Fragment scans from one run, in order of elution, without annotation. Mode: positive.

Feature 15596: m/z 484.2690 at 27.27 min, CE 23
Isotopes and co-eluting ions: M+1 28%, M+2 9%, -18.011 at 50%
(99.958, 10),
(180.123, 11),
(189.788, 10),
(201.075, 11),
(310.027, 11),
(375.006, 11),
(428.285, 15),
(484.275, 100)

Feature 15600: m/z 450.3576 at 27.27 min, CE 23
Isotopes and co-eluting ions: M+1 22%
(57.035, 81),
(61.083, 95),
(73.892, 85),
(160.162, 93),
(165.169, 96),
(280.967, 91),
(290.117, 95),
(293.308, 95),
(300.881, 100),
(335.230, 88),
(425.660, 85)

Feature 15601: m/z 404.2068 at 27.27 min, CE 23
(55.065, 86),
(89.033, 84),
(96.938, 77),
(155.201, 92),
(173.085, 91),
(248.266, 89),
(347.702, 80),
(363.075, 100)

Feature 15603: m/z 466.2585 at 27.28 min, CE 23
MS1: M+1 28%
(64.969, 94),
(329.978, 100),
(415.822, 96),
(442.496, 95)

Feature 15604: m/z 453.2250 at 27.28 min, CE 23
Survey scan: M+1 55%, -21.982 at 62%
(103.016, 7),
(118.877, 8),
(183.226, 9),
(453.224, 100)

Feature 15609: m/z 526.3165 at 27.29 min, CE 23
(155.956, 100),
(166.936, 97),
(344.264, 98),
(427.047, 94)

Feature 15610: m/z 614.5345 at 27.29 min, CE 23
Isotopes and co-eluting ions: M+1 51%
(116.869, 66),
(120.155, 63),
(133.086, 100),
(305.022, 63),
(310.839, 67),
(358.069, 97),
(415.256, 92)

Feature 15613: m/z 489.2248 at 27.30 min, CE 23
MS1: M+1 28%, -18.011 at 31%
(71.079, 2),
(79.996, 2),
(89.045, 2),
(209.816, 2),
(212.024, 2),
(277.099, 2),
(377.186, 3),
(418.996, 3),
(420.915, 2),
(433.251, 3),
(470.355, 2),
(489.225, 100)

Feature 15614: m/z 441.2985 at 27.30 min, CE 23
(65.067, 6),
(93.934, 7),
(119.866, 6),
(240.108, 7),
(281.201, 6),
(441.297, 100)

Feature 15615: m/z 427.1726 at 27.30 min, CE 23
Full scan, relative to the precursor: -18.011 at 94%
(64.065, 5),
(64.977, 5),
(88.978, 4),
(116.141, 4),
(283.100, 4),
(331.409, 5),
(427.172, 100)

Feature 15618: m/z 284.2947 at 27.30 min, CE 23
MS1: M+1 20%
(284.295, 100)

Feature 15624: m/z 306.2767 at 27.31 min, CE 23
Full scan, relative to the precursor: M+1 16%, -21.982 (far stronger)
(75.984, 4),
(78.921, 4),
(124.079, 4),
(132.051, 4),
(137.046, 4),
(161.052, 4),
(202.089, 7),
(241.208, 4),
(306.277, 100)

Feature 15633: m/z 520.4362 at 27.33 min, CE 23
(90.983, 82),
(210.064, 100),
(237.910, 99),
(277.271, 90),
(346.111, 90),
(394.374, 87),
(419.931, 81)

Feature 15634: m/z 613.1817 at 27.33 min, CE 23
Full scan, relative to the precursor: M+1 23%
(67.892, 32),
(72.972, 32),
(130.110, 32),
(355.071, 34),
(356.072, 50),
(357.068, 85),
(358.068, 100),
(444.848, 36),
(449.347, 32)

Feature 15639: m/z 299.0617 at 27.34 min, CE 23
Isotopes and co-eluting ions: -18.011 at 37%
(54.049, 34),
(225.127, 100),
(237.735, 32),
(299.061, 71)

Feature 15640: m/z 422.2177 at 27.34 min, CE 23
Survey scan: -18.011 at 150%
(50.947, 100),
(135.023, 84),
(159.953, 83),
(214.828, 88),
(215.862, 88),
(362.267, 90)

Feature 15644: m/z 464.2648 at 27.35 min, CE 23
(70.049, 100),
(199.796, 98),
(248.912, 96),
(286.216, 90)

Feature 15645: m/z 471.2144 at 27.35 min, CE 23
(59.039, 6),
(158.002, 6),
(243.062, 6),
(254.309, 6),
(306.954, 5),
(315.743, 6),
(406.190, 6),
(471.214, 100)

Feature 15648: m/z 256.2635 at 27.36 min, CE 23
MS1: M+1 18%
(256.263, 100)

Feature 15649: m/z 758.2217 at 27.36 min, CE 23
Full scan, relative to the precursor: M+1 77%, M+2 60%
(82.081, 4),
(149.045, 15),
(167.055, 8),
(184.073, 21),
(202.089, 7),
(221.085, 15),
(225.043, 8),
(239.095, 11),
(239.749, 4),
(281.051, 40),
(295.103, 10),
(299.062, 100),
(341.019, 13),
(355.070, 47),
(355.096, 4),
(359.029, 36),
(415.036, 46),
(415.066, 5),
(429.089, 58),
(453.053, 4),
(503.108, 74),
(758.222, 6)

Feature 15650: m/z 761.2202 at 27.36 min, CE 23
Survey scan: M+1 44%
(100.095, 5),
(164.019, 5),
(184.073, 100),
(225.043, 6),
(241.093, 6),
(282.051, 6),
(299.063, 14),
(301.060, 5),
(358.067, 8),
(418.035, 9),
(430.089, 7),
(431.087, 8),
(432.088, 6),
(504.110, 5),
(638.325, 5)

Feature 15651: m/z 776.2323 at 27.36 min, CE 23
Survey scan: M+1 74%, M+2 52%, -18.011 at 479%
(150.906, 34),
(192.124, 39),
(273.945, 36),
(355.071, 100),
(359.027, 40),
(371.102, 42),
(434.712, 38),
(445.120, 39),
(586.060, 37),
(612.684, 36)

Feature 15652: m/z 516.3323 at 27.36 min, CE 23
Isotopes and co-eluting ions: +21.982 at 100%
(56.029, 96),
(57.962, 100),
(86.066, 98),
(89.978, 83),
(191.118, 88),
(191.932, 100),
(265.075, 88)

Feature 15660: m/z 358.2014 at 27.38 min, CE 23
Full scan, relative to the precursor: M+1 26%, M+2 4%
(53.020, 49),
(358.201, 100)

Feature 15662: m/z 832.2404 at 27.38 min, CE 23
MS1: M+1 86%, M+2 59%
(114.066, 8),
(138.063, 9),
(157.031, 7),
(221.085, 22),
(225.044, 10),
(270.088, 8),
(281.052, 14),
(299.062, 40),
(341.019, 9),
(348.669, 7),
(355.070, 100),
(359.028, 10),
(415.036, 18),
(424.166, 8),
(429.090, 14),
(503.109, 9)

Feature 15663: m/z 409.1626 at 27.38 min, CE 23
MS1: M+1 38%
(107.886, 7),
(217.010, 7),
(226.984, 7),
(227.844, 8),
(385.998, 7),
(409.161, 100)

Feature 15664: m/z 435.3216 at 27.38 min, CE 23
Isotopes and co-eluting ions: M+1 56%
(64.924, 93),
(94.012, 97),
(96.080, 91),
(107.988, 85),
(190.779, 93),
(299.352, 94),
(322.006, 100),
(323.350, 98),
(346.355, 86)

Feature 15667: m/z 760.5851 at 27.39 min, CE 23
(149.045, 20),
(184.073, 100),
(239.095, 16),
(281.052, 24),
(282.053, 17),
(283.048, 13),
(299.062, 78),
(300.062, 22),
(301.058, 34),
(355.071, 29),
(357.069, 20),
(359.029, 22),
(361.028, 17),
(415.037, 16),
(416.038, 15),
(417.036, 28),
(429.090, 27),
(430.090, 23),
(431.089, 30),
(432.086, 14),
(505.104, 37),
(760.585, 28)

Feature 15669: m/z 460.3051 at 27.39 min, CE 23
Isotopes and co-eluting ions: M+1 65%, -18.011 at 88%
(74.053, 84),
(145.990, 78),
(275.279, 100),
(314.983, 72)

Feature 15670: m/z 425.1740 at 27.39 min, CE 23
(72.957, 11),
(83.042, 10),
(85.956, 9),
(189.033, 10),
(223.231, 9),
(320.998, 10),
(425.175, 100)

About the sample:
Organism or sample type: Homo sapiens
Instrument: Thermo Orbitrap Exploris 240
Preparation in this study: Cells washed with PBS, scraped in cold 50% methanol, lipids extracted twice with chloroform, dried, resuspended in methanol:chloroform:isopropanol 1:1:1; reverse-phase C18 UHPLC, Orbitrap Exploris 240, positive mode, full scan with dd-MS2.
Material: cultured fibroblast cells
Strain: HFF-hTERT fibroblasts
Time: 24 hours post infection
Treatment: HCMV infection (TB40/E-GFP)
Study: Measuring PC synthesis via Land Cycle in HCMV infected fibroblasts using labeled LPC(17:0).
